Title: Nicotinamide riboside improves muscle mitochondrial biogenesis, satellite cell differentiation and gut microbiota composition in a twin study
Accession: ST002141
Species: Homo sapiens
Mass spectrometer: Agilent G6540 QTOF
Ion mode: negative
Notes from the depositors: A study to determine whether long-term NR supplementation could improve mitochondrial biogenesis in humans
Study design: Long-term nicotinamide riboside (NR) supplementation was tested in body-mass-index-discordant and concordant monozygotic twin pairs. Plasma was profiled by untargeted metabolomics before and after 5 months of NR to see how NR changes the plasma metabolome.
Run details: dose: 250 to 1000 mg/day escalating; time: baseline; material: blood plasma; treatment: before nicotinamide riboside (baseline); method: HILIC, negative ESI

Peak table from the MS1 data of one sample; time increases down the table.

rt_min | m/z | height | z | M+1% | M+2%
1.05 | 298.994 | 8.9e2 | - | - | -
1.05 | 917.003 | 8.8e2 | - | - | -
1.05 | 442.997 | 8.6e2 | - | - | -
1.06 | 518.995 | 1.2e3 | - | - | -
1.06 | 348.997 | 1.1e3 | - | - | -
1.06 | 272.996 | 1.0e3 | - | - | -
1.06 | 646.992 | 9.5e2 | - | - | -
1.06 | 830.998 | 8.2e2 | - | - | -
1.06 | 875.007 | 8.1e2 | - | - | -
1.06 | 826.999 | 7.9e2 | - | - | -
1.07 | 436.998 | 1.2e3 | - | - | -
1.07 | 292.992 | 9.9e2 | - | - | -
1.07 | 260.994 | 9.4e2 | - | - | -
1.07 | 658.996 | 8.7e2 | - | - | -
1.08 | 744.996 | 9.5e2 | - | - | -
1.08 | 463.001 | 9.3e2 | - | - | -
1.09 | 515.001 | 1.1e3 | - | - | -
1.09 | 362.993 | 1.0e3 | - | - | -
1.09 | 752.999 | 8.5e2 | - | - | -
1.10 | 811.005 | 9.4e2 | - | - | -
1.10 | 705.006 | 9.2e2 | - | - | -
1.10 | 813.003 | 8.7e2 | - | - | -
1.11 | 340.995 | 1.0e3 | - | - | -
1.11 | 584.994 | 9.9e2 | - | - | -
1.11 | 713.003 | 9.1e2 | - | - | -
1.11 | 865.007 | 8.3e2 | - | - | -
1.11 | 690.997 | 8.0e2 | - | - | -
1.14 | 470.999 | 1.2e3 | - | - | -
1.15 | 636.349 | 1.1e3 | - | - | -
1.15 | 348.993 | 1.0e3 | - | - | -
1.15 | 322.999 | 8.1e2 | - | - | -
1.17 | 316.991 | 1.2e3 | - | - | -
1.17 | 545.001 | 1.1e3 | - | - | -
1.17 | 510.253 | 9.2e2 | - | - | -
1.17 | 346.993 | 9.2e2 | - | - | -
1.17 | 694.998 | 9.0e2 | - | - | -
1.17 | 791.006 | 9.0e2 | - | - | -
1.17 | 312.992 | 8.9e2 | - | - | -
1.17 | 664.995 | 8.6e2 | - | - | -
1.18 | 392.994 | 1.1e3 | - | - | -
1.18 | 372.999 | 1.0e3 | - | - | -
1.18 | 701.001 | 9.3e2 | - | - | -
1.18 | 524.335 | 9.2e2 | - | - | -
1.18 | 540.998 | 9.2e2 | - | - | -
1.18 | 320.994 | 8.4e2 | - | - | -
1.18 | 330.998 | 8.3e2 | - | - | -
1.18 | 556.316 | 8.2e2 | - | - | -
1.19 | 632.319 | 1.2e3 | - | - | -
1.19 | 384.996 | 1.1e3 | - | - | -
1.19 | 577.001 | 1.1e3 | - | - | -
1.19 | 444.992 | 1.0e3 | - | - | -
1.19 | 418.991 | 8.9e2 | - | - | -
1.19 | 288.994 | 8.7e2 | - | - | -
1.19 | 354.994 | 8.4e2 | - | - | -
1.20 | 723.002 | 1.0e3 | - | - | -
1.20 | 640.998 | 9.9e2 | - | - | -
1.20 | 256.990 | 8.5e2 | - | - | -
1.20 | 292.986 | 8.2e2 | - | - | -
1.20 | 686.994 | 8.0e2 | - | - | -
1.21 | 424.991 | 1.2e3 | - | - | -
1.21 | 650.998 | 1.0e3 | - | - | -
1.21 | 443.002 | 8.1e2 | - | - | -
1.22 | 478.994 | 1.2e3 | - | - | -
1.22 | 665.002 | 8.4e2 | - | - | -
1.22 | 745.006 | 8.3e2 | - | - | -
1.22 | 322.993 | 8.2e2 | - | - | -
1.23 | 440.992 | 1.1e3 | - | - | -
1.23 | 526.993 | 9.8e2 | - | - | -
1.23 | 734.997 | 9.0e2 | - | - | -
1.23 | 438.992 | 8.4e2 | - | - | -
1.23 | 278.988 | 8.2e2 | - | - | -
1.23 | 628.997 | 8.2e2 | - | - | -
1.24 | 434.992 | 1.0e3 | - | - | -
1.24 | 346.998 | 9.5e2 | - | - | -
1.24 | 428.995 | 9.4e2 | - | - | -
1.24 | 695.013 | 9.1e2 | - | - | -
1.24 | 656.317 | 8.7e2 | - | - | -
1.25 | 452.998 | 1.2e3 | - | - | -
1.25 | 572.997 | 1.1e3 | - | - | -
1.25 | 569.004 | 1.1e3 | - | - | -
1.25 | 560.995 | 9.9e2 | - | - | -
1.25 | 526.999 | 8.2e2 | - | - | -
1.26 | 402.999 | 1.2e3 | - | - | -
1.26 | 418.997 | 1.1e3 | - | - | -
1.26 | 354.988 | 1.0e3 | - | - | -
1.26 | 537.002 | 1.0e3 | - | - | -
1.27 | 352.995 | 9.0e2 | - | - | -
1.27 | 782.999 | 9.0e2 | - | - | -
1.27 | 649.003 | 8.7e2 | - | - | -
1.27 | 747.008 | 8.7e2 | - | - | -
1.27 | 508.997 | 8.6e2 | - | - | -
1.27 | 412.992 | 8.2e2 | - | - | -
1.28 | 368.986 | 1.2e3 | - | - | -
1.28 | 318.985 | 1.2e3 | - | - | -
1.28 | 679.006 | 1.0e3 | - | - | -
1.28 | 556.316 | 9.9e2 | - | - | -
1.28 | 623.000 | 9.6e2 | - | - | -
1.28 | 555.004 | 9.6e2 | - | - | -
1.28 | 386.995 | 8.3e2 | - | - | -
1.28 | 447.000 | 8.0e2 | - | - | -
1.28 | 767.005 | 7.9e2 | - | - | -
1.29 | 464.998 | 1.2e3 | - | - | -
1.29 | 559.001 | 1.0e3 | - | - | -
1.29 | 426.995 | 9.7e2 | - | - | -
1.29 | 629.007 | 8.4e2 | - | - | -
1.30 | 535.005 | 9.2e2 | - | - | -
1.31 | 432.997 | 1.1e3 | - | - | -
1.31 | 426.989 | 1.1e3 | - | - | -
1.31 | 542.998 | 1.1e3 | - | - | -
1.31 | 306.995 | 1.1e3 | - | - | -
1.31 | 532.999 | 9.8e2 | - | - | -
1.31 | 554.345 | 9.5e2 | - | - | -
1.31 | 637.002 | 9.4e2 | - | - | -
1.31 | 713.000 | 8.3e2 | - | - | -
1.31 | 869.012 | 8.2e2 | - | - | -
1.31 | 719.005 | 8.0e2 | - | - | -
1.32 | 616.999 | 1.2e3 | - | - | -
1.32 | 697.002 | 9.8e2 | - | - | -
1.32 | 590.999 | 9.8e2 | - | - | -
1.32 | 554.303 | 9.5e2 | - | - | -
1.32 | 538.994 | 9.1e2 | - | - | -
1.32 | 703.002 | 8.8e2 | - | - | -
1.32 | 504.309 | 8.6e2 | - | - | -
1.32 | 866.999 | 8.4e2 | - | - | -
1.32 | 626.998 | 8.3e2 | - | - | -
1.33 | 501.000 | 1.3e3 | - | - | -
1.33 | 346.994 | 1.1e3 | - | - | -
1.33 | 573.002 | 9.9e2 | - | - | -
1.33 | 567.003 | 9.7e2 | - | - | -
1.33 | 348.997 | 8.9e2 | - | - | -
1.33 | 312.994 | 8.9e2 | - | - | -
1.33 | 588.996 | 8.8e2 | - | - | -
1.33 | 284.997 | 8.7e2 | - | - | -
1.34 | 541.001 | 1.1e3 | - | - | -
1.34 | 480.999 | 9.4e2 | - | - | -
1.34 | 673.003 | 9.3e2 | - | - | -
1.34 | 607.004 | 8.8e2 | - | - | -
1.34 | 729.012 | 8.2e2 | - | - | -
1.35 | 420.999 | 1.1e3 | - | - | -
1.35 | 1556.002 | 1.0e3 | 1 | 55 | -
1.35 | 352.990 | 1.0e3 | - | - | -
1.35 | 450.992 | 9.6e2 | - | - | -
1.35 | 585.004 | 9.5e2 | - | - | -
1.35 | 619.003 | 9.1e2 | - | - | -
1.35 | 381.000 | 8.9e2 | - | - | -
1.36 | 368.989 | 1.2e3 | - | - | -
1.36 | 396.994 | 1.2e3 | - | - | -
1.36 | 456.992 | 9.7e2 | - | - | -
1.36 | 362.991 | 8.9e2 | - | - | -
1.36 | 760.999 | 8.7e2 | - | - | -
1.36 | 725.003 | 8.5e2 | - | - | -
1.37 | 455.002 | 1.2e3 | - | - | -
1.37 | 615.002 | 1.1e3 | - | - | -
1.37 | 442.994 | 1.1e3 | - | - | -
1.37 | 373.001 | 1.0e3 | - | - | -
1.37 | 813.004 | 9.3e2 | - | - | -
1.37 | 316.987 | 9.0e2 | - | - | -
1.37 | 590.990 | 8.3e2 | - | - | -
1.38 | 388.996 | 1.1e3 | - | - | -
1.38 | 595.001 | 1.0e3 | - | - | -
1.38 | 679.002 | 9.2e2 | - | - | -
1.38 | 557.319 | 8.7e2 | - | - | -
1.38 | 649.005 | 8.0e2 | - | - | -
1.39 | 316.992 | 1.2e3 | - | - | -
1.39 | 640.997 | 1.1e3 | - | - | -
1.39 | 554.998 | 1.0e3 | - | - | -
1.40 | 535.002 | 1.2e3 | - | - | -
1.40 | 334.994 | 1.1e3 | - | - | -
1.40 | 516.999 | 1.0e3 | - | - | -
1.40 | 256.988 | 9.5e2 | - | - | -
1.40 | 744.998 | 8.0e2 | - | - | -
1.41 | 434.996 | 1.2e3 | - | - | -
1.41 | 549.002 | 1.1e3 | - | - | -
1.41 | 518.993 | 1.1e3 | - | - | -
1.41 | 601.002 | 1.1e3 | - | - | -
1.41 | 526.316 | 1.1e3 | - | - | -
1.41 | 737.004 | 8.8e2 | - | - | -
1.42 | 386.990 | 1.1e3 | - | - | -
1.42 | 698.995 | 9.5e2 | - | - | -
1.42 | 544.998 | 9.3e2 | - | - | -
1.42 | 282.997 | 8.2e2 | - | - | -
1.42 | 740.999 | 8.1e2 | - | - | -
1.44 | 274.994 | 1.2e3 | - | - | -
1.44 | 340.995 | 1.0e3 | - | - | -
1.44 | 528.996 | 1.0e3 | - | - | -
1.44 | 657.001 | 9.6e2 | - | - | -
1.44 | 520.999 | 9.3e2 | - | - | -
1.44 | 757.008 | 9.2e2 | - | - | -
1.44 | 576.994 | 9.1e2 | - | - | -
1.44 | 855.005 | 8.2e2 | - | - | -
1.44 | 328.996 | 8.1e2 | - | - | -
1.45 | 226.994 | 1.1e3 | - | - | -
1.45 | 701.006 | 1.1e3 | - | - | -
1.45 | 599.002 | 1.0e3 | - | - | -
1.45 | 602.998 | 9.9e2 | - | - | -
1.45 | 546.999 | 9.2e2 | - | - | -
1.45 | 809.010 | 9.0e2 | - | - | -
1.45 | 613.001 | 9.0e2 | - | - | -
1.45 | 648.992 | 8.9e2 | - | - | -
1.45 | 727.003 | 8.9e2 | - | - | -
1.45 | 675.005 | 8.5e2 | - | - | -
1.46 | 306.998 | 1.2e3 | - | - | -
1.46 | 670.999 | 1.2e3 | - | - | -
1.46 | 498.998 | 1.2e3 | - | - | -
1.46 | 468.998 | 1.1e3 | - | - | -
1.46 | 561.003 | 1.0e3 | - | - | -
1.46 | 362.995 | 1.0e3 | - | - | -
1.46 | 653.004 | 9.6e2 | - | - | -
1.46 | 412.994 | 9.2e2 | - | - | -
1.46 | 515.002 | 9.0e2 | - | - | -
1.46 | 254.990 | 8.7e2 | - | - | -
1.46 | 789.010 | 8.3e2 | - | - | -
1.47 | 513.000 | 1.2e3 | - | - | -
1.47 | 504.998 | 1.2e3 | - | - | -
1.47 | 430.993 | 1.0e3 | - | - | -
1.47 | 795.005 | 1.0e3 | - | - | -
1.47 | 677.003 | 9.8e2 | - | - | -
1.47 | 380.996 | 9.5e2 | - | - | -
1.47 | 751.006 | 9.4e2 | - | - | -
1.47 | 777.005 | 9.2e2 | - | - | -
1.47 | 634.996 | 9.0e2 | - | - | -
1.47 | 548.996 | 8.7e2 | - | - | -
1.47 | 705.008 | 8.6e2 | - | - | -
1.47 | 658.998 | 8.6e2 | - | - | -
1.47 | 827.005 | 8.0e2 | - | - | -
1.47 | 955.006 | 8.0e2 | - | - | -
1.47 | 833.015 | 7.9e2 | - | - | -
1.48 | 611.002 | 9.9e2 | - | - | -
1.48 | 566.998 | 9.9e2 | - | - | -
1.48 | 444.993 | 9.7e2 | - | - | -
1.48 | 304.995 | 8.8e2 | - | - | -
1.48 | 642.999 | 8.2e2 | - | - | -
1.48 | 767.007 | 8.2e2 | - | - | -
1.49 | 422.999 | 1.1e3 | - | - | -
1.49 | 474.995 | 1.0e3 | - | - | -
1.49 | 669.004 | 1.0e3 | - | - | -
1.49 | 570.998 | 1.0e3 | - | - | -
1.49 | 384.993 | 9.8e2 | - | - | -
1.49 | 630.998 | 9.3e2 | - | - | -
1.49 | 520.995 | 9.1e2 | - | - | -
1.49 | 410.992 | 8.9e2 | - | - | -
1.49 | 442.991 | 8.5e2 | - | - | -
1.49 | 628.999 | 8.4e2 | - | - | -
1.49 | 352.995 | 8.3e2 | - | - | -
1.49 | 825.002 | 7.9e2 | - | - | -
1.50 | 604.999 | 1.1e3 | - | - | -
1.50 | 342.989 | 9.7e2 | - | - | -
1.50 | 632.999 | 9.5e2 | - | - | -
1.50 | 348.994 | 9.2e2 | - | - | -
1.50 | 584.995 | 8.9e2 | - | - | -
1.50 | 588.992 | 8.4e2 | - | - | -
1.51 | 576.248 | 1.1e3 | - | - | -
1.51 | 651.000 | 1.1e3 | - | - | -
1.51 | 695.000 | 1.1e3 | - | - | -
1.51 | 555.003 | 1.0e3 | - | - | -
1.51 | 511.001 | 9.9e2 | - | - | -
1.51 | 446.992 | 9.8e2 | - | - | -
1.51 | 508.996 | 9.6e2 | - | - | -
1.51 | 182.825 | 9.3e2 | - | - | -
1.51 | 342.993 | 9.3e2 | - | - | -
1.51 | 452.997 | 9.3e2 | - | - | -
1.51 | 364.993 | 9.2e2 | - | - | -
1.51 | 378.999 | 8.9e2 | - | - | -
1.51 | 512.993 | 8.8e2 | - | - | -
1.51 | 534.995 | 8.7e2 | - | - | -
1.51 | 431.000 | 8.4e2 | - | - | -
1.51 | 224.998 | 8.4e2 | - | - | -
1.51 | 494.993 | 8.1e2 | - | - | -
1.51 | 815.007 | 7.9e2 | - | - | -
1.52 | 664.997 | 1.0e3 | - | - | -
1.52 | 620.999 | 9.7e2 | - | - | -
1.52 | 222.764 | 9.1e2 | - | - | -
1.52 | 641.002 | 8.6e2 | - | - | -
1.52 | 636.990 | 8.2e2 | - | - | -
1.52 | 867.012 | 8.1e2 | - | - | -
1.52 | 590.997 | 7.9e2 | - | - | -
1.53 | 506.998 | 1.2e3 | - | - | -
1.53 | 314.992 | 1.2e3 | - | - | -
1.53 | 288.993 | 1.1e3 | - | - | -
1.53 | 735.006 | 1.0e3 | - | - | -
1.53 | 697.002 | 1.0e3 | - | - | -
1.53 | 674.995 | 9.2e2 | - | - | -
1.53 | 717.002 | 9.1e2 | - | - | -
1.53 | 769.000 | 8.8e2 | - | - | -
1.53 | 637.003 | 8.4e2 | - | - | -
1.53 | 560.993 | 8.3e2 | - | - | -
1.54 | 432.993 | 1.2e3 | - | - | -
1.54 | 597.001 | 1.1e3 | - | - | -
1.54 | 486.996 | 9.7e2 | - | - | -
1.54 | 663.001 | 9.4e2 | - | - | -
1.54 | 529.001 | 9.2e2 | - | - | -
1.54 | 763.005 | 8.5e2 | - | - | -
1.54 | 585.005 | 8.4e2 | - | - | -
1.55 | 340.997 | 1.2e3 | - | - | -
1.55 | 482.998 | 1.1e3 | - | - | -
1.55 | 468.992 | 1.1e3 | - | - | -
1.55 | 402.993 | 1.0e3 | - | - | -
1.55 | 733.004 | 1.0e3 | - | - | -
1.55 | 690.997 | 9.4e2 | - | - | -
1.55 | 413.000 | 8.6e2 | - | - | -
1.56 | 392.991 | 1.1e3 | - | - | -
1.56 | 589.000 | 9.4e2 | - | - | -
1.56 | 492.995 | 8.7e2 | - | - | -
1.56 | 328.991 | 8.6e2 | - | - | -
1.56 | 280.989 | 8.3e2 | - | - | -
1.57 | 500.993 | 1.1e3 | - | - | -
1.57 | 627.001 | 1.1e3 | - | - | -
1.57 | 480.993 | 9.7e2 | - | - | -
1.58 | 449.001 | 9.6e2 | - | - | -
1.59 | 470.996 | 1.2e3 | - | - | -
1.59 | 230.988 | 1.1e3 | - | - | -
1.59 | 306.991 | 8.9e2 | - | - | -
1.59 | 576.997 | 7.9e2 | - | - | -
1.60 | 414.996 | 1.0e3 | - | - | -
1.60 | 570.998 | 9.4e2 | - | - | -
1.60 | 711.005 | 9.0e2 | - | - | -
1.60 | 370.999 | 8.8e2 | - | - | -
1.61 | 487.006 | 9.6e2 | - | - | -
1.61 | 452.992 | 8.9e2 | - | - | -
1.62 | 502.996 | 1.0e3 | - | - | -
1.62 | 398.993 | 9.0e2 | - | - | -
1.62 | 455.001 | 8.6e2 | - | - | -
1.62 | 715.008 | 8.2e2 | - | - | -
1.63 | 324.993 | 1.2e3 | - | - | -
1.63 | 612.995 | 1.0e3 | - | - | -
1.63 | 489.000 | 1.0e3 | - | - | -
1.63 | 446.997 | 9.9e2 | - | - | -
1.63 | 714.999 | 8.6e2 | - | - | -
1.63 | 821.004 | 8.4e2 | - | - | -
1.63 | 288.992 | 8.4e2 | - | - | -
1.63 | 586.994 | 8.3e2 | - | - | -
1.63 | 304.991 | 8.0e2 | - | - | -
1.64 | 534.998 | 1.0e3 | - | - | -
1.64 | 306.998 | 9.9e2 | - | - | -
1.64 | 465.001 | 8.5e2 | - | - | -
1.64 | 637.008 | 8.3e2 | - | - | -
1.65 | 438.996 | 1.2e3 | - | - | -
1.65 | 624.997 | 8.0e2 | - | - | -
1.66 | 575.004 | 1.1e3 | - | - | -
1.66 | 392.986 | 9.3e2 | - | - | -
1.67 | 336.991 | 1.1e3 | - | - | -
1.67 | 488.989 | 1.1e3 | - | - | -
1.67 | 192.991 | 9.9e2 | - | - | -
1.67 | 690.996 | 9.3e2 | - | - | -
1.67 | 853.007 | 9.0e2 | - | - | -
1.68 | 743.004 | 9.7e2 | - | - | -
1.68 | 250.994 | 9.6e2 | - | - | -
1.68 | 705.001 | 9.2e2 | - | - | -
1.68 | 785.001 | 9.2e2 | - | - | -
1.68 | 654.997 | 9.0e2 | - | - | -
1.68 | 789.001 | 7.9e2 | - | - | -
1.69 | 421.000 | 1.1e3 | - | - | -
1.69 | 729.003 | 9.5e2 | - | - | -
1.69 | 362.994 | 8.9e2 | - | - | -
1.69 | 492.993 | 8.5e2 | - | - | -
1.70 | 747.002 | 1.0e3 | - | - | -
1.70 | 394.988 | 9.7e2 | - | - | -
1.70 | 649.001 | 9.6e2 | - | - | -
1.70 | 480.996 | 9.3e2 | - | - | -
1.70 | 286.989 | 8.0e2 | - | - | -
1.70 | 431.002 | 7.9e2 | - | - | -
1.71 | 656.994 | 9.1e2 | - | - | -
1.71 | 398.997 | 8.9e2 | - | - | -
1.71 | 619.009 | 8.6e2 | - | - | -
1.71 | 761.004 | 8.5e2 | - | - | -
1.71 | 831.001 | 8.1e2 | - | - | -
1.72 | 432.997 | 1.0e3 | - | - | -
1.72 | 497.000 | 8.9e2 | - | - | -
1.72 | 699.001 | 8.3e2 | - | - | -
1.72 | 354.996 | 8.2e2 | - | - | -
1.73 | 600.997 | 1.2e3 | - | - | -
1.73 | 538.999 | 1.1e3 | - | - | -
1.73 | 629.005 | 1.0e3 | - | - | -
1.73 | 560.997 | 9.9e2 | - | - | -
1.73 | 334.992 | 9.5e2 | - | - | -
1.73 | 396.993 | 9.3e2 | - | - | -
1.73 | 541.000 | 8.5e2 | - | - | -
1.73 | 598.993 | 8.3e2 | - | - | -
1.74 | 434.996 | 1.0e3 | - | - | -
1.74 | 506.994 | 9.5e2 | - | - | -
1.74 | 568.998 | 9.0e2 | - | - | -
1.74 | 657.002 | 9.0e2 | - | - | -
1.74 | 410.992 | 8.4e2 | - | - | -
1.74 | 330.999 | 8.3e2 | - | - | -
1.74 | 372.998 | 8.2e2 | - | - | -
1.74 | 494.999 | 8.2e2 | - | - | -
1.75 | 593.005 | 1.0e3 | - | - | -
1.75 | 642.997 | 9.5e2 | - | - | -
1.75 | 679.005 | 8.3e2 | - | - | -
1.75 | 692.996 | 8.0e2 | - | - | -
1.75 | 669.008 | 7.9e2 | - | - | -
1.76 | 436.995 | 1.1e3 | - | - | -
1.76 | 368.992 | 1.1e3 | - | - | -
1.76 | 482.990 | 9.1e2 | - | - | -
1.76 | 360.991 | 8.9e2 | - | - | -
1.76 | 665.000 | 8.5e2 | - | - | -
1.76 | 877.005 | 8.2e2 | - | - | -
1.76 | 787.003 | 8.0e2 | - | - | -
1.77 | 430.993 | 1.0e3 | - | - | -
1.77 | 296.995 | 1.0e3 | - | - | -
